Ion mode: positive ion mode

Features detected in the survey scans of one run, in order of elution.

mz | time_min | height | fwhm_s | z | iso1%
314.290 | 14.54 | 2.1e1 | 3 | - | -
110.020 | 14.54 | 1.8e1 | 13 | - | -
543.214 | 14.54 | 1.4e1 | 10 | - | -
156.994 | 14.54 | 1.3e1 | 4 | - | -
606.618 | 14.54 | 9.1e0 | 5 | - | -
565.534 | 14.54 | 5.1e0 | 4 | - | -
165.992 | 14.55 | 1.6e1 | 10 | - | -
540.196 | 14.55 | 9.1e0 | 5 | - | -
102.132 | 14.56 | 1.7e1 | 10 | - | -
101.076 | 14.57 | 2.5e1 | 8 | - | -
114.017 | 14.57 | 1.3e1 | 3 | - | -
715.221 | 14.57 | 1.0e1 | 5 | - | -
541.216 | 14.58 | 3.3e1 | 12 | - | -
256.269 | 14.58 | 2.8e1 | 3 | - | -
512.534 | 14.58 | 1.2e1 | 4 | - | -
588.553 | 14.58 | 1.1e1 | 6 | - | -
582.252 | 14.58 | 5.1e0 | 6 | - | -
337.296 | 14.59 | 9.1e0 | 6 | - | -
119.962 | 14.59 | 4.1e0 | 3 | - | -
552.552 | 14.60 | 1.4e1 | 6 | - | -
101.014 | 14.60 | 1.2e1 | 10 | - | -
464.428 | 14.60 | 8.1e0 | 4 | - | -
141.991 | 14.61 | 4.0e1 | 4 | - | -
534.516 | 14.61 | 1.2e1 | 6 | - | -
149.029 | 14.61 | 8.1e0 | 4 | - | -
504.471 | 14.62 | 1.0e1 | 5 | - | -
101.967 | 14.62 | 7.7e0 | 12 | - | -
144.986 | 14.63 | 1.6e1 | 5 | - | -
185.994 | 14.63 | 1.2e1 | 5 | - | -
490.449 | 14.63 | 1.1e1 | 4 | - | -
100.964 | 14.63 | 8.1e0 | 4 | - | -
623.646 | 14.63 | 4.1e0 | 3 | - | -
224.001 | 14.64 | 2.9e1 | 4 | - | -
608.645 | 14.64 | 1.4e1 | 6 | - | -
485.294 | 14.64 | 1.3e1 | 3 | - | -
101.511 | 14.64 | 1.2e1 | 17 | - | -
562.533 | 14.64 | 1.1e1 | 3 | - | -
579.582 | 14.64 | 7.1e0 | 6 | - | -
433.252 | 14.64 | 4.1e0 | 5 | - | -
594.602 | 14.65 | 1.4e1 | 6 | - | -
302.990 | 14.65 | 1.4e1 | 3 | - | -
648.647 | 14.65 | 1.1e1 | 6 | - | -
314.283 | 14.65 | 2.0e1 | 5 | - | -
544.504 | 14.65 | 1.0e1 | 3 | - | -
314.289 | 14.67 | 1.8e1 | 6 | - | -
367.641 | 14.67 | 1.3e1 | 3 | - | -
468.468 | 14.67 | 1.3e1 | 9 | - | -
244.893 | 14.68 | 2.0e1 | 3 | - | -
524.521 | 14.68 | 1.2e1 | 4 | - | -
313.919 | 14.68 | 1.1e1 | 4 | - | -
241.894 | 14.69 | 2.4e1 | 5 | - | -
546.514 | 14.69 | 1.1e1 | 6 | - | -
186.991 | 14.70 | 4.2e1 | 3 | - | -
534.507 | 14.70 | 1.9e1 | 4 | - | -
548.512 | 14.70 | 1.4e1 | 3 | - | -
536.531 | 14.70 | 1.3e1 | 5 | - | -
652.692 | 14.70 | 8.1e0 | 2 | - | -
169.985 | 14.70 | 5.1e0 | 5 | - | -
302.896 | 14.70 | 4.1e0 | 5 | - | -
522.530 | 14.71 | 1.4e1 | 4 | - | -
576.579 | 14.71 | 1.0e1 | 3 | - | -
103.965 | 14.71 | 7.3e0 | 6 | - | -
507.280 | 14.71 | 2.2e1 | 4 | - | -
110.024 | 14.71 | 2.0e1 | 12 | - | -
550.532 | 14.71 | 1.3e1 | 5 | - | -
125.974 | 14.71 | 1.3e1 | 8 | - | -
636.659 | 14.71 | 1.1e1 | 4 | - | -
100.958 | 14.71 | 8.1e0 | 4 | - | -
391.812 | 14.71 | 4.1e0 | 5 | - | -
138.980 | 14.72 | 1.6e1 | 6 | - | -
622.658 | 14.72 | 1.4e1 | 6 | - | -
509.501 | 14.72 | 1.3e1 | 6 | - | -
493.464 | 14.72 | 8.1e0 | 5 | - | -
661.633 | 14.72 | 5.1e0 | 5 | - | -
245.891 | 14.73 | 3.8e1 | 7 | - | -
449.275 | 14.73 | 1.5e1 | 6 | - | -
505.273 | 14.73 | 1.2e1 | 4 | - | -
141.003 | 14.74 | 3.8e1 | 4 | - | -
520.498 | 14.74 | 1.3e1 | 2 | - | -
115.972 | 14.75 | 2.0e1 | 4 | - | -
566.575 | 14.75 | 1.8e1 | 5 | 1 | 37
506.488 | 14.75 | 1.6e1 | 7 | - | -
504.470 | 14.75 | 1.4e1 | 6 | - | -
341.902 | 14.75 | 5.1e0 | 5 | - | -
111.125 | 14.75 | 5.1e0 | 6 | - | -
467.288 | 14.76 | 2.1e1 | 5 | - | -
562.531 | 14.76 | 1.3e1 | 4 | - | -
690.692 | 14.76 | 8.1e0 | 6 | - | -
145.964 | 14.76 | 2.8e1 | 5 | - | -
102.132 | 14.76 | 1.5e1 | 15 | - | -
302.986 | 14.76 | 1.4e1 | 8 | - | -
101.509 | 14.76 | 1.4e1 | 4 | - | -
539.210 | 14.77 | 2.0e1 | 4 | - | -
286.916 | 14.77 | 1.8e1 | 5 | - | -
634.641 | 14.77 | 1.7e1 | 4 | - | -
101.514 | 14.77 | 1.2e1 | 4 | - | -
646.646 | 14.77 | 9.1e0 | 5 | - | -
541.443 | 14.77 | 6.1e0 | 3 | - | -
285.246 | 14.77 | 6.1e0 | 5 | - | -
572.534 | 14.77 | 6.1e0 | 4 | - | -
